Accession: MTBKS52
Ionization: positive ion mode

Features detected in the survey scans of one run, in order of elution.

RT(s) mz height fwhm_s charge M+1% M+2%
1062 696.663 2.3e1 5 - - -
1062 675.654 2.1e1 5 - - -
1063 1178.788 4.9e1 5 - - -
1063 1142.730 3.5e1 10 - - -
1063 796.789 1.8e1 7 - - -
1063 705.832 1.7e1 6 - - -
1063 602.560 4.9e1 5 - - -
1063 605.579 4.6e1 6 - - -
1063 588.545 4.6e1 15 - - -
1063 600.548 3.8e1 17 - - -
1063 1013.823 3.4e1 5 - - -
1064 704.699 4.1e1 10 - - -
1064 530.844 3.9e1 6 - - -
1064 1081.798 3.2e1 4 - - -
1064 643.593 2.1e1 5 - - -
1064 746.752 1.9e1 6 - - -
1064 654.690 1.6e1 3 - - -
1064 540.538 4.7e1 5 - - -
1064 644.614 4.5e1 8 1 54 -
1064 690.689 4.0e1 12 - - -
1064 617.583 3.6e1 5 - - -
1064 670.620 3.0e1 3 - - -
1064 442.305 1.2e1 4 - - -
1065 633.607 3.9e1 14 - - -
1065 649.639 3.8e1 6 - - -
1065 1074.745 3.5e1 3 - - -
1065 570.602 2.9e1 4 - - -
1065 597.615 2.7e1 4 - - -
1065 512.516 2.7e1 6 - - -
1065 561.507 2.7e1 9 - - -
1065 728.706 2.6e1 5 - - -
1065 525.502 2.0e1 4 - - -
1065 1090.732 1.9e1 3 - - -
1065 984.866 1.5e1 3 - - -
1065 1158.734 1.2e1 6 - - -
1065 1120.786 1.2e1 6 - - -
1065 574.527 4.2e1 3 - - -
1065 560.514 3.1e1 7 - - -
1065 598.624 3.0e1 9 - - -
1065 294.942 2.5e1 10 - - -
1065 599.526 2.5e1 6 - - -
1065 528.554 2.2e1 4 - - -
1066 822.530 4.7e1 3 - - -
1066 413.273 4.5e1 12 - - -
1066 548.520 4.3e1 9 - - -
1066 672.645 3.9e1 5 - - -
1066 569.574 2.4e1 4 - - -
1066 1414.665 1.3e1 4 - - -
1066 607.595 4.7e1 6 - - -
1066 658.625 4.5e1 17 - - -
1066 593.565 4.5e1 5 - - -
1066 215.126 3.5e1 13 - - -
1066 581.581 3.3e1 9 - - -
1066 631.588 3.2e1 4 - - -
1066 526.533 3.2e1 7 - - -
1066 539.539 3.2e1 8 - - -
1066 589.545 3.1e1 6 - - -
1066 508.485 2.4e1 8 - - -
1066 326.882 2.1e1 4 - - -
1066 508.938 1.8e1 4 - - -
1066 1075.737 1.3e1 3 - - -
1067 678.676 4.6e1 4 - - -
1067 129.990 4.0e1 4 - - -
1067 587.526 2.6e1 7 - - -
1067 1181.758 2.1e1 3 - - -
1067 304.970 1.9e1 4 - - -
1067 378.904 1.5e1 7 - - -
1068 524.516 3.2e1 3 - - -
1069 675.652 3.7e1 4 - - -
1069 313.904 4.7e1 3 - - -
1069 101.010 2.7e1 3 - - -
1070 392.814 3.5e1 2 - - -
1070 422.789 3.9e1 3 - - -
1071 126.964 4.2e1 9 - - -
1071 166.985 2.3e1 5 - - -
1071 108.962 2.2e1 9 - - -
1072 160.972 1.4e1 3 - - -
1072 571.666 1.0e1 4 - - -
1072 229.861 9.1e0 3 - - -
1072 283.912 2.8e1 4 - - -
1072 459.738 1.8e1 4 - - -
1073 413.737 3.8e1 4 - - -
1073 212.885 3.7e1 4 - - -
1073 558.670 2.7e1 3 - - -
1073 513.672 1.8e1 4 - - -
1073 137.993 1.7e1 7 - - -
1073 429.733 3.4e1 4 - - -
1073 140.957 3.3e1 7 - - -
1073 525.679 2.9e1 4 - - -
1073 355.834 2.8e1 4 - - -
1074 259.887 4.9e1 5 - - -
1074 131.931 3.6e1 3 - - -
1074 174.958 3.1e1 4 - - -
1075 434.708 2.4e1 4 - - -
1075 508.711 1.5e1 3 - - -
1075 199.986 3.7e1 6 - - -
1075 117.937 3.0e1 7 - - -
1075 153.009 1.6e1 3 - - -
1075 218.867 9.1e0 3 - - -
1076 270.890 5.0e1 5 - - -
1076 139.967 3.6e1 4 - - -
1076 260.883 2.5e1 5 - - -
1076 300.902 1.9e1 4 - - -
1076 158.001 1.8e1 4 - - -
1076 262.863 3.0e1 5 - - -
1076 140.998 1.7e1 4 - - -
1076 117.962 1.6e1 4 - - -
1077 275.888 5.0e1 7 - - -
1077 156.971 4.5e1 5 - - -
1077 145.931 3.6e1 11 - - -
1077 110.520 2.9e1 14 - - -
1077 137.988 1.7e1 9 - - -
1077 152.997 2.2e1 4 - - -
1077 572.698 1.6e1 4 - - -
1077 109.020 1.6e1 10 - - -
1077 180.987 1.2e1 4 - - -
1078 146.975 1.9e1 5 - - -
1078 103.958 1.1e1 6 - - -
1078 246.410 1.1e1 4 - - -
1078 305.872 3.6e1 4 - - -
1078 131.969 3.0e1 7 - - -
1078 172.955 1.5e1 3 - - -
1078 148.469 1.0e1 5 - - -
1078 406.790 1.0e1 5 - - -
1078 186.461 1.0e1 2 - - -
1079 410.775 2.1e1 5 - - -
1079 148.474 1.4e1 10 - - -
1079 136.459 1.2e1 2 - - -
1079 144.985 2.9e1 14 - - -
1079 249.388 2.1e1 8 2 48 -
1079 387.831 1.6e1 4 - - -
1079 263.856 1.6e1 5 - - -
1079 100.511 1.5e1 4 - - -
1079 695.552 1.0e1 4 - - -
1080 459.745 1.4e1 4 - - -
1080 113.014 1.1e1 4 - - -
1080 418.786 9.1e0 4 - - -
1080 338.845 4.6e1 25 - - -
1080 223.911 2.8e1 7 - - -
1080 363.790 2.4e1 8 - - -
1080 125.472 2.3e1 4 - - -
1080 146.981 2.1e1 8 - - -
1080 134.475 1.4e1 11 - - -
1080 173.950 1.2e1 5 - - -
1080 422.767 9.1e0 5 - - -
1081 310.850 4.8e1 14 - - -
1081 185.962 4.1e1 8 - - -
1081 386.834 3.3e1 12 - - -
1081 340.838 1.0e1 3 - - -
1081 133.974 2.5e1 8 - - -
1081 579.665 2.1e1 6 - - -
1081 225.893 1.3e1 5 - - -
1081 402.825 1.1e1 6 - - -
1082 231.904 1.1e1 3 - - -
1082 174.456 1.1e1 6 - - -
1082 126.963 1.9e1 7 - - -
1082 127.457 1.7e1 12 - - -
1082 574.673 1.6e1 3 - - -
1082 136.463 1.3e1 4 - - -
1082 282.869 1.3e1 3 - - -
1082 148.967 1.0e1 3 - - -
1083 308.857 1.1e1 12 - - -
1083 133.970 2.0e1 4 - - -
1083 503.769 1.5e1 4 - - -
1083 459.737 1.4e1 5 - - -
1083 225.899 1.1e1 5 - - -
1083 572.700 1.0e1 4 - - -
1084 184.964 1.2e1 6 - - -
1084 144.934 1.0e1 5 - - -
1084 304.888 2.0e1 9 - - -
1085 112.961 4.8e1 5 - - -
1085 140.961 1.8e1 7 - - -
1085 339.840 1.7e1 9 - - -
1085 165.448 4.7e1 18 2 28 -
1085 241.887 3.9e1 12 - - -
1085 185.920 2.5e1 9 - - -
1085 235.952 1.3e1 5 - - -
1085 187.961 1.1e1 8 - - -
1086 410.766 2.5e1 5 - - -
1086 369.749 1.2e1 8 - - -
1086 174.449 1.1e1 4 - - -
1086 532.681 1.1e1 3 - - -
1086 117.938 2.0e1 3 - - -
1086 191.928 1.7e1 9 - - -
1086 351.883 9.1e0 4 - - -
1087 287.893 4.5e1 5 - - -
1087 149.957 1.8e1 9 - - -
1087 299.911 1.1e1 11 - - -
1087 238.950 1.0e1 5 - - -
1087 143.964 3.6e1 4 - - -
1087 156.966 2.1e1 10 - - -
1087 195.923 1.4e1 4 - - -
1088 334.870 4.9e1 9 - - -
1088 305.876 3.5e1 3 - - -
1088 185.966 3.1e1 6 - - -
1088 294.852 9.1e0 5 - - -
1088 145.931 4.5e1 5 - - -
1088 303.887 2.2e1 7 - - -
1089 124.960 9.1e0 4 - - -
1090 415.750 1.9e1 8 - - -
1090 247.870 1.6e1 3 - - -
1090 126.966 1.4e1 4 - - -
1090 194.923 1.2e1 3 - - -
1091 336.857 2.4e1 3 - - -
1091 412.755 1.2e1 5 - - -
1091 141.000 1.0e1 6 - - -
1091 413.754 1.0e1 8 - - -
1091 363.793 3.2e1 5 - - -
1091 410.773 2.6e1 13 - - -
1092 293.847 4.9e1 17 - - -
1092 385.820 1.9e1 3 - - -
1092 144.937 1.9e1 10 - - -
1092 262.862 1.8e1 3 - - -
1092 131.931 1.2e1 4 - - -
1092 408.782 4.2e1 7 - - -
1092 153.945 1.9e1 3 - - -
1092 509.722 1.3e1 3 - - -
1092 398.741 1.1e1 6 - - -
1092 134.473 9.1e0 7 - - -
1093 234.950 4.9e1 6 - - -
1093 117.963 9.2e0 4 - - -
1093 117.934 2.2e1 7 - - -
1093 275.884 2.1e1 5 - - -
1093 211.931 1.0e1 3 - - -
1094 117.938 2.6e1 5 - - -
1094 303.881 2.1e1 5 - - -
1094 166.448 1.1e1 12 - - -
1094 124.958 1.0e1 4 - - -
1095 169.980 1.3e1 5 - - -
1095 137.968 1.1e1 8 - - -
1095 125.969 1.0e1 3 - - -
1096 143.963 4.6e1 8 - - -
1096 276.900 2.0e1 15 - - -
1096 285.891 1.3e1 3 - - -
1096 163.940 9.1e0 4 - - -
1097 100.509 1.9e1 15 - - -
1097 244.864 1.7e1 7 - - -
1097 247.876 1.2e1 7 - - -
1097 108.964 1.1e1 5 - - -
1097 144.990 1.1e1 5 - - -
1098 234.945 3.5e1 6 - - -
1098 310.850 3.2e1 12 - - -
1098 117.964 1.6e1 5 - - -
1098 140.997 1.3e1 5 - - -
1098 153.938 9.1e0 2 - - -
1099 143.961 4.4e1 32 - - -
1099 149.950 1.2e1 3 - - -
1099 163.943 9.1e0 5 - - -
1099 140.958 2.3e1 2 - - -
1099 453.778 1.0e1 4 - - -
1100 263.870 3.5e1 15 - - -
1100 126.969 1.6e1 8 - - -
1100 165.452 1.5e1 4 - - -
1101 241.885 2.5e1 5 - - -
1101 217.864 1.6e1 3 - - -
1101 107.948 1.0e1 4 - - -
1102 210.926 1.3e1 6 - - -
1103 414.751 2.8e1 13 - - -
1103 118.945 2.6e1 7 - - -
1104 111.024 2.0e1 8 - - -
1104 304.885 1.4e1 4 - - -
1104 163.947 1.0e1 5 - - -
1105 115.965 2.4e1 3 - - -
1105 420.795 1.0e1 3 - - -
1105 137.967 1.0e1 4 - - -
1105 263.866 3.5e1 2 - - -
1105 100.932 1.9e1 9 - - -
1105 234.948 1.6e1 3 - - -
1106 338.844 3.1e1 5 - - -
1106 108.959 1.0e1 6 - - -
1107 143.964 4.7e1 5 - - -
1107 287.892 2.1e1 4 - - -
1107 303.884 1.1e1 5 - - -
1108 241.883 2.1e1 4 - - -
1108 408.790 3.0e1 15 - - -
1108 304.890 1.4e1 5 - - -
1109 111.021 1.5e1 8 - - -
1109 234.944 1.4e1 5 - - -
1110 263.865 2.9e1 8 - - -
1110 318.795 1.0e1 3 - - -
1111 453.785 1.3e1 5 - - -
1111 186.961 4.6e1 12 - - -
1111 195.918 1.0e1 3 - - -
1112 101.965 1.0e1 4 - - -
1112 111.024 1.0e1 8 - - -
1112 293.855 1.5e1 4 - - -
1113 117.937 3.7e1 10 - - -
1113 291.853 1.3e1 3 - - -
1113 184.983 1.0e1 6 - - -
1114 146.941 2.8e1 6 - - -
1114 111.972 2.0e1 7 - - -
1116 145.932 4.7e1 7 - - -
1117 163.944 1.9e1 13 - - -
1117 154.973 1.9e1 5 - - -
1117 276.894 1.1e1 3 - - -
1117 186.958 3.3e1 9 - - -
1117 235.867 1.4e1 5 - - -
1117 234.943 1.2e1 4 - - -
1117 163.938 1.1e1 6 - - -
1118 262.872 1.1e1 5 - - -
1118 112.957 1.0e1 7 - - -
1120 258.888 4.0e1 16 - - -
1120 154.999 9.1e0 5 - - -
1120 146.937 3.0e1 14 - - -
1121 338.850 1.5e1 6 - - -
1121 111.967 1.3e1 7 - - -
1126 163.942 1.6e1 4 - - -
1126 186.956 3.3e1 9 - - -
1126 116.951 9.1e0 3 - - -
1127 115.965 1.2e1 2 - - -
1128 159.965 1.7e1 7 - - -
1128 241.890 1.4e1 4 - - -
1129 100.932 2.1e1 20 - - -
1130 195.910 1.1e1 3 - - -
1130 139.023 1.0e1 3 - - -
1130 112.957 1.3e1 3 - - -
1131 146.940 2.9e1 17 - - -
1131 139.965 2.5e1 8 - - -
1132 246.863 2.3e1 5 - - -
1132 112.954 9.8e0 3 - - -
1133 186.960 2.7e1 8 - - -
1133 101.964 9.1e0 5 - - -
1134 114.965 1.5e1 4 - - -
1134 262.863 1.4e1 5 - - -
1135 156.969 9.9e0 5 - - -
1135 258.893 3.0e1 6 - - -
1136 246.859 2.0e1 5 - - -
1136 145.958 1.7e1 4 - - -
1136 263.870 1.5e1 5 - - -
1136 338.845 1.2e1 10 - - -
1136 111.972 1.0e1 6 - - -
1138 140.960 9.1e0 5 - - -
1139 143.957 3.3e1 4 - - -
1139 142.965 2.6e1 15 - - -
1139 414.745 9.1e0 4 - - -
1139 139.967 2.1e1 8 - - -
1140 241.884 1.8e1 5 - - -
1142 112.958 1.3e1 3 - - -
1142 159.964 1.6e1 7 - - -
1142 263.866 1.5e1 5 - - -
1142 246.858 1.4e1 5 - - -
1142 408.788 1.2e1 8 - - -
1142 116.949 1.1e1 6 - - -
1143 128.952 4.4e1 9 - - -
1143 156.969 1.1e1 7 - - -
1143 143.960 3.7e1 22 - - -
1143 258.884 2.6e1 3 - - -
1144 135.947 4.8e1 38 - - -
1145 163.941 2.3e1 4 - - -
1145 235.872 9.1e0 4 - - -
1145 146.937 2.7e1 10 - - -
1148 195.913 9.1e0 4 - - -
1149 130.969 3.8e1 13 - - -
1150 139.027 1.4e1 6 - - -
1151 139.963 2.1e1 6 - - -
1151 100.935 1.8e1 16 - - -
1151 145.932 4.5e1 23 - - -
1151 107.952 2.8e1 32 - - -
1152 186.957 2.3e1 5 - - -
1154 142.966 2.2e1 4 - - -
1155 193.923 1.2e1 5 - - -
1156 139.023 1.0e1 8 - - -
1157 163.943 2.2e1 5 - - -
1157 258.886 1.7e1 9 - - -
1157 100.932 1.4e1 8 - - -
1158 241.886 1.5e1 7 - - -
1160 186.960 2.5e1 9 - - -
1160 143.961 3.1e1 14 - - -
1161 107.951 2.4e1 10 - - -
1162 139.963 1.6e1 7 - - -
1162 154.966 1.0e1 6 - - -
1163 146.938 1.7e1 9 - - -
1163 184.990 9.1e0 6 1 22 -
1163 263.868 1.4e1 4 - - -
1164 143.962 3.2e1 6 - - -
1164 163.942 1.4e1 3 - - -
1166 145.937 4.6e1 5 - - -
1166 408.791 1.0e1 3 - - -
